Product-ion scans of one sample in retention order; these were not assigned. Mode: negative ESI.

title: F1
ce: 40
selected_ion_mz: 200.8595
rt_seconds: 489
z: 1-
mass_to_charge: [59.0140, 99.9261, 100.9259, 200.8597]
rel_int: [136, 1000, 35, 677]

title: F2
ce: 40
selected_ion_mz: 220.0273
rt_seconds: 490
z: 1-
mass_to_charge: [76.0340, 143.9265, 156.1774, 220.0277]
rel_int: [112, 148, 130, 1000]

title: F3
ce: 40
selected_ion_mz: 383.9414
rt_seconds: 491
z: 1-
mass_to_charge: [59.0140, 65.0405, 77.1044, 101.1366, 107.0675, 207.9796, 235.9745]
rel_int: [1000, 290, 238, 352, 260, 325, 500]

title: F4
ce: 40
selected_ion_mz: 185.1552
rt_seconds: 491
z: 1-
mass_to_charge: [99.9264, 185.1555]
rel_int: [568, 1000]

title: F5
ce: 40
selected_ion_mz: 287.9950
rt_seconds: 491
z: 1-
mass_to_charge: [59.0139, 60.1720, 69.6663, 76.8026, 99.4260, 132.3501]
rel_int: [1000, 313, 262, 286, 282, 303]

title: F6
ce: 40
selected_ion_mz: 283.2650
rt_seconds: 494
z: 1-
mass_to_charge: [283.1690, 283.2650, 283.3397]
rel_int: [10, 1000, 13]

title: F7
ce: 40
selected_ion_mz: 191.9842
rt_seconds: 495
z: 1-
mass_to_charge: [59.0140, 107.9265, 127.0788, 136.8065]
rel_int: [1000, 58, 20, 25]

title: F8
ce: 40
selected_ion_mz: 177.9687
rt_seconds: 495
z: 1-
mass_to_charge: [51.3337, 53.0983, 56.1966, 59.0140, 73.7445, 75.0707, 83.4335, 90.9238]
rel_int: [22, 20, 21, 1000, 22, 24, 25, 26]

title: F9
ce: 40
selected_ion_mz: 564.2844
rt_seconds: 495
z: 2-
mass_to_charge: [98.7444, 115.3870, 152.2736, 190.5210, 209.1172, 302.2819, 564.2773, 693.0191, 807.4366]
rel_int: [414, 435, 488, 406, 478, 1000, 551, 455, 424]

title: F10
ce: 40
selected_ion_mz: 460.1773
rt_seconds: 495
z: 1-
mass_to_charge: [60.0498, 86.0724, 96.9099, 143.0472, 294.0119, 306.0755]
rel_int: [560, 564, 563, 590, 566, 1000]

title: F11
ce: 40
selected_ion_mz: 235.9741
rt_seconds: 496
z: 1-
mass_to_charge: [59.0140, 60.0175, 191.9846, 208.9513, 235.9741]
rel_int: [1000, 15, 82, 24, 49]

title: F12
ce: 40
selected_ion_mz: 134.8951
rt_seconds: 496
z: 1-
mass_to_charge: [73.0762, 76.9680, 99.9261, 134.8950]
rel_int: [9, 8, 55, 1000]

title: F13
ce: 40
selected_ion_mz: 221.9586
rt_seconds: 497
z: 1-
mass_to_charge: [59.0141, 67.9446, 161.9363, 177.9687]
rel_int: [1000, 211, 261, 421]

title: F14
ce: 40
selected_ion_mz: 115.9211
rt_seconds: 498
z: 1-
mass_to_charge: [99.9261, 100.9262, 115.9210]
rel_int: [400, 9, 1000]

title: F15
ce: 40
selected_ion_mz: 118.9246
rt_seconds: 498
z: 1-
mass_to_charge: [78.8703, 79.9930, 99.9261, 101.9243, 101.9305, 118.9247]
rel_int: [13, 11, 26, 107, 16, 1000]

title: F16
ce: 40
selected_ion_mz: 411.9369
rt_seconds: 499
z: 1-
mass_to_charge: [55.0042, 57.9571, 59.0140, 235.9732]
rel_int: [267, 277, 1000, 742]

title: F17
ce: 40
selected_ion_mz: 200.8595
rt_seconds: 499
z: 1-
mass_to_charge: [59.0140, 99.9261, 100.9260, 200.8596]
rel_int: [126, 1000, 34, 713]

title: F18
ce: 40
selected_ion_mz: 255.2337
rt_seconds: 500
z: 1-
mass_to_charge: [133.9943, 255.2337]
rel_int: [6, 1000]

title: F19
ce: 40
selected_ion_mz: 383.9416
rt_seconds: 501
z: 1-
mass_to_charge: [59.0140, 79.0771, 193.9637, 207.9777, 235.9742, 237.9503, 302.2923, 308.1779, 358.9511]
rel_int: [1000, 202, 255, 229, 507, 217, 556, 238, 230]

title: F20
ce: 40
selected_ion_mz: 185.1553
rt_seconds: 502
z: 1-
mass_to_charge: [99.9260, 185.1543]
rel_int: [447, 1000]

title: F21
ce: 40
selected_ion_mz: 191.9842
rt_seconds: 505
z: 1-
mass_to_charge: [59.0140, 73.0724, 99.9259, 107.9268, 122.9204, 191.9849]
rel_int: [1000, 19, 26, 62, 20, 31]

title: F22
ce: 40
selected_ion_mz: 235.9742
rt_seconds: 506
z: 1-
mass_to_charge: [59.0140, 60.0174, 191.9845, 208.9515, 235.9739]
rel_int: [1000, 21, 82, 27, 48]

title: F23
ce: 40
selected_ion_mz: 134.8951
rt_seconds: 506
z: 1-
mass_to_charge: [93.0352, 99.9262, 117.9192, 134.8951]
rel_int: [8, 61, 12, 1000]

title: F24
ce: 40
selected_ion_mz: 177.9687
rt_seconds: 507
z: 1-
mass_to_charge: [50.9662, 59.0140, 66.9246, 90.9239, 150.9347, 177.9685]
rel_int: [26, 1000, 23, 45, 25, 29]

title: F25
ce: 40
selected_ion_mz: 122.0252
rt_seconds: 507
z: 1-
mass_to_charge: [66.0350, 88.9943, 94.0301, 122.0251]
rel_int: [543, 100, 923, 1000]

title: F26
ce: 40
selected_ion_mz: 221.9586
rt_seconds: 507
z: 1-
mass_to_charge: [50.0349, 59.0139, 66.3793, 94.7445, 129.2044, 177.9690]
rel_int: [197, 1000, 207, 206, 215, 558]

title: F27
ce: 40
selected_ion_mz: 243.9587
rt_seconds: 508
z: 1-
mass_to_charge: [109.1232, 141.9286, 142.9249, 143.9251, 243.9575]
rel_int: [141, 327, 1000, 314, 485]

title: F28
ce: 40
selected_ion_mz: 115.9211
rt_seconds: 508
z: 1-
mass_to_charge: [99.9261, 100.9263, 115.9210]
rel_int: [406, 11, 1000]

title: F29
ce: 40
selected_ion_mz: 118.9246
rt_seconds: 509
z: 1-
mass_to_charge: [79.9752, 90.1126, 99.9258, 101.9244, 101.9305, 118.9247]
rel_int: [12, 12, 20, 98, 17, 1000]

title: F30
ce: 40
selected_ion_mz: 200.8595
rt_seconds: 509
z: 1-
mass_to_charge: [59.0140, 99.9060, 99.9261, 100.9261, 200.8596]
rel_int: [127, 13, 1000, 33, 640]

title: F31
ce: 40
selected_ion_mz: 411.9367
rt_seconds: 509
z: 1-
mass_to_charge: [59.0140, 101.1348, 107.0387, 235.9739, 256.9424]
rel_int: [1000, 399, 261, 378, 302]

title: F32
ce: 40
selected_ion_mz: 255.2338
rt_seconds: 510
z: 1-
mass_to_charge: [255.1565, 255.1677, 255.2337, 255.2967]
rel_int: [9, 5, 1000, 8]

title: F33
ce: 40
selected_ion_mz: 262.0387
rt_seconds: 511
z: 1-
mass_to_charge: [52.9657, 90.0740, 130.0174, 131.0139, 132.0135, 144.0800, 149.1224, 185.1134, 218.0311, 262.0382]
rel_int: [117, 126, 782, 1000, 146, 149, 153, 129, 250, 455]

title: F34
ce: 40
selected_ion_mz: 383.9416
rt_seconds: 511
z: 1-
mass_to_charge: [50.0664, 59.0140, 176.2089, 235.9741, 291.3341, 302.2938]
rel_int: [154, 1000, 201, 306, 220, 415]

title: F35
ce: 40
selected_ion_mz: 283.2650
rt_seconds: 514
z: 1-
mass_to_charge: [283.2649, 283.3024, 283.3427]
rel_int: [1000, 8, 12]

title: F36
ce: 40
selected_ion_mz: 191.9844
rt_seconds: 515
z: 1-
mass_to_charge: [51.7613, 56.6411, 59.0140, 65.1602, 69.4351, 79.0899, 107.9267, 159.2154]
rel_int: [17, 18, 1000, 17, 16, 16, 60, 19]

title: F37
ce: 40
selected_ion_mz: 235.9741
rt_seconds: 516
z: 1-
mass_to_charge: [59.0140, 60.0174, 191.9845, 208.9513, 235.9741]
rel_int: [1000, 17, 80, 29, 51]

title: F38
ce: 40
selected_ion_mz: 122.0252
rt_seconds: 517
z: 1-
mass_to_charge: [66.0351, 73.0846, 94.0302, 122.0251]
rel_int: [473, 66, 1000, 720]

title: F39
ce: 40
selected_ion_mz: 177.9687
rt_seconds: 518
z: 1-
mass_to_charge: [59.0140, 67.9735, 90.9234, 117.8999]
rel_int: [1000, 24, 43, 28]

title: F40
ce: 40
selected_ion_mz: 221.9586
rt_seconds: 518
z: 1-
mass_to_charge: [59.0140, 114.0116, 177.9680]
rel_int: [1000, 231, 688]

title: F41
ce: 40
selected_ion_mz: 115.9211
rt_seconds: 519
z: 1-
mass_to_charge: [99.9261, 99.9466, 100.9262, 115.9210]
rel_int: [404, 6, 14, 1000]

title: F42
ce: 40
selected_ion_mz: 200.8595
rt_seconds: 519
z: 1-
mass_to_charge: [59.0141, 99.9052, 99.9261, 100.9262, 200.8597]
rel_int: [104, 11, 1000, 37, 729]

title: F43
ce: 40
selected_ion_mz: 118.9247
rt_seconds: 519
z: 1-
mass_to_charge: [99.9262, 101.9243, 101.9306, 102.0485, 102.9302, 118.9248]
rel_int: [20, 97, 19, 12, 11, 1000]

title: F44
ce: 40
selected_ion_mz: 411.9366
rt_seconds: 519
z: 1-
mass_to_charge: [59.0142, 74.9097, 125.0892, 235.9744, 302.3028]
rel_int: [1000, 362, 370, 656, 479]

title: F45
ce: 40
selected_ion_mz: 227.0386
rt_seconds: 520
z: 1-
mass_to_charge: [52.4962, 67.6571, 119.0027, 141.9290, 142.9252, 146.4287, 168.6295]
rel_int: [131, 163, 156, 799, 1000, 137, 135]

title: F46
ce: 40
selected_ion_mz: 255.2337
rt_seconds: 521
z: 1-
mass_to_charge: [255.1536, 255.2337, 255.2993]
rel_int: [10, 1000, 13]

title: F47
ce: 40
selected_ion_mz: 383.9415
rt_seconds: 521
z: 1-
mass_to_charge: [59.0139, 207.9808, 235.9731, 262.1518, 297.0110, 302.2970]
rel_int: [1000, 251, 548, 234, 197, 256]

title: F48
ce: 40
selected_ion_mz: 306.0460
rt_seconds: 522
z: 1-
mass_to_charge: [53.5024, 57.8643, 93.1083, 167.2174, 171.3515, 196.0618, 210.3174, 214.3482]
rel_int: [810, 958, 884, 877, 921, 945, 1000, 958]

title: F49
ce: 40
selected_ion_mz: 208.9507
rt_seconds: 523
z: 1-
mass_to_charge: [59.0141, 107.9266, 130.8859, 178.9113, 208.9513]
rel_int: [905, 365, 239, 1000, 907]

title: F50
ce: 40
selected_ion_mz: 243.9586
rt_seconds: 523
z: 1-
mass_to_charge: [141.9289, 142.9254, 143.9250, 232.1284, 243.9588]
rel_int: [228, 1000, 228, 113, 479]

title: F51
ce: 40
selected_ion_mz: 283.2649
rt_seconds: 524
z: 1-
mass_to_charge: [283.1910, 283.2650]
rel_int: [10, 1000]

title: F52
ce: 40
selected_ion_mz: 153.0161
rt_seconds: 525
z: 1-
mass_to_charge: [53.1294, 58.7954, 62.5452, 69.6936, 71.5572, 114.1743, 120.0843, 133.0098, 153.0160]
rel_int: [108, 98, 91, 97, 106, 104, 119, 1000, 183]

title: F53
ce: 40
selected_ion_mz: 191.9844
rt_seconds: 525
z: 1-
mass_to_charge: [59.0140, 61.0115, 107.9265, 149.9371, 191.9851]
rel_int: [1000, 21, 50, 22, 22]

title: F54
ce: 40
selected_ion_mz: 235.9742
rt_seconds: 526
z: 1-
mass_to_charge: [59.0140, 60.0174, 191.9846, 208.9509, 235.9742]
rel_int: [1000, 17, 77, 32, 53]

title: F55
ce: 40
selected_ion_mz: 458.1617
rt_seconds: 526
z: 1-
mass_to_charge: [77.0889, 128.9812, 143.0467, 148.9995, 306.0731]
rel_int: [643, 621, 1000, 628, 717]

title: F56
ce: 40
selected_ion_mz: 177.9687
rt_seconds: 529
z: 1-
mass_to_charge: [59.0140, 88.9463, 90.9242, 91.9318, 124.0381, 160.1723]
rel_int: [1000, 26, 73, 30, 27, 26]

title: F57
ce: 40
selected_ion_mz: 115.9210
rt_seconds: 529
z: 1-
mass_to_charge: [99.9261, 100.9263, 115.9210]
rel_int: [414, 13, 1000]

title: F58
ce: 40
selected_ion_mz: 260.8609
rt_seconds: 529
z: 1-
mass_to_charge: [129.0214, 130.0179, 131.0143, 142.9253, 151.8138, 188.8464, 215.8994, 217.0357, 242.8514, 246.8070, 260.8617]
rel_int: [164, 841, 345, 1000, 117, 131, 128, 250, 446, 144, 514]

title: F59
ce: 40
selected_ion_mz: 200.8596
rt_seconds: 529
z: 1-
mass_to_charge: [59.0140, 99.9261, 100.9263, 200.8597]
rel_int: [92, 1000, 34, 703]

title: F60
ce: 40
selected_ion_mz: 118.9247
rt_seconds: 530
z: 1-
mass_to_charge: [99.9256, 101.9242, 101.9308, 118.9247]
rel_int: [17, 79, 17, 1000]

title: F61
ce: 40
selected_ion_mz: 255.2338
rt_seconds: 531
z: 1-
mass_to_charge: [94.0072, 255.2337]
rel_int: [5, 1000]

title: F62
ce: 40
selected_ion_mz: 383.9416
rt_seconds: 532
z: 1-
mass_to_charge: [59.0140, 154.9010, 235.9744, 302.2730, 302.3089, 316.0133]
rel_int: [1000, 206, 609, 249, 263, 237]

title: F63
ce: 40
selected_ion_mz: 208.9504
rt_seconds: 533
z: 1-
mass_to_charge: [59.0139, 77.8792, 107.9265, 178.9105, 208.9507]
rel_int: [385, 182, 390, 1000, 515]

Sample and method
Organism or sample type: Mus musculus
MS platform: Thermo Q Exactive HF hybrid Orbitrap
Study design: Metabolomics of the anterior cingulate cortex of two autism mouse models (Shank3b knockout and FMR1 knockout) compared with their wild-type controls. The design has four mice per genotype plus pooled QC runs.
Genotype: wild type
Strain: C57 (wild-type control for Shank3b)
Material: anterior cingulate cortex
Sample: chromatography: Reversed phase; Thermo Hypersil GOLD aQ (100 x 2.1mm,1.9um); sample source: Anterior Cingulate Cortex
Study: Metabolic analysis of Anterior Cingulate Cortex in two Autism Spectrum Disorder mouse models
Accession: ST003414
